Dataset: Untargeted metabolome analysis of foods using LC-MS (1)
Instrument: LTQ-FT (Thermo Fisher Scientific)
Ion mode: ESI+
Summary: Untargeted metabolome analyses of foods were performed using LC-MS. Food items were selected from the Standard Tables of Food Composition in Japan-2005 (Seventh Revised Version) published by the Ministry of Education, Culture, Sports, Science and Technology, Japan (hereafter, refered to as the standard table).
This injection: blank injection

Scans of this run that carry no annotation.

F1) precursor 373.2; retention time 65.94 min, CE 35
355.2   100; 337.3   35; 364.6   21; 279.2   16; 327.4   15; 354.6   14; 285.3   12; 345.0   11; 281.5   10; 332.3   9; 229.3   9; 346.1   9; 310.4   8; 187.2   8

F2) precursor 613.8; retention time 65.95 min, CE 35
595.2   100; 613.6   72; 596.0   71; 406.6   70; 509.5   60; 421.2   53; 440.4   48; 567.2   47; 355.3   45; 555.4   42; 554.0   38; 386.4   37; 576.4   36; 575.6   30

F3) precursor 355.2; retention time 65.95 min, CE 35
337.2   100; 313.8   42; 309.1   14; 261.2   12; 252.0   12; 179.3   10; 185.1   8; 249.6   8; 243.3   6; 331.4   6; 332.0   6; 319.1   5; 229.1   5; 143.1   4

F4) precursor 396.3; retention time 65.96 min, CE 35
378.3   100; 379.1   65; 121.2   45; 377.4   31; 235.4   27; 361.4   25; 210.5   23; 355.3   17; 308.3   14

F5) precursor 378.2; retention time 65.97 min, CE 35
361.0   100; 360.3   56; 359.5   40; 342.6   40; 288.7   22; 164.9   20; 368.9   20; 169.1   20; 197.1   18; 157.0   16; 199.0   14; 346.5   13; 216.0   13; 241.1   13

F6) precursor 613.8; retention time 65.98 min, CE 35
595.1   100; 597.3   46; 553.3   43; 382.9   22; 576.7   18; 427.5   13; 559.7   10; 540.4   9; 443.3   8; 251.2   7; 555.0   6; 272.8   5; 417.1   3

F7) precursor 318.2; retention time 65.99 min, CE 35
300.2   100; 301.1   78; 283.1   61; 239.3   34; 211.1   33; 309.2   28; 169.0   28; 141.0   27; 229.4   26; 151.0   25; 262.4   25; 275.0   21; 269.0   21; 192.9   19

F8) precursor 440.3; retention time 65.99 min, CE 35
421.9   100; 423.3   55; 391.3   51; 398.7   42; 261.9   39; 355.1   31; 157.2   26; 394.0   21; 313.1   18; 366.8   18; 169.1   17; 237.3   16; 403.6   16; 405.4   15

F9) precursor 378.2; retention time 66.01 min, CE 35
361.1   100; 360.0   93; 342.9   58; 289.1   44; 216.8   35; 161.0   25; 151.1   19; 265.3   16; 148.9   14; 113.0   12; 179.1   12; 131.2   11; 320.0   11; 226.0   10

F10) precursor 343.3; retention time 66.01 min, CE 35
325.3   100; 326.2   4; 307.2   3; 308.3   3

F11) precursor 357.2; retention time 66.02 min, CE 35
339.2   100; 321.2   9; 315.7   4; 183.3   2

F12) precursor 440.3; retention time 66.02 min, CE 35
422.2   100; 395.5   67; 404.7   60; 386.6   58; 405.5   53; 183.1   34; 423.0   33; 309.2   33; 241.4   30; 382.4   29; 339.2   29; 277.0   24; 390.7   19; 369.2   15
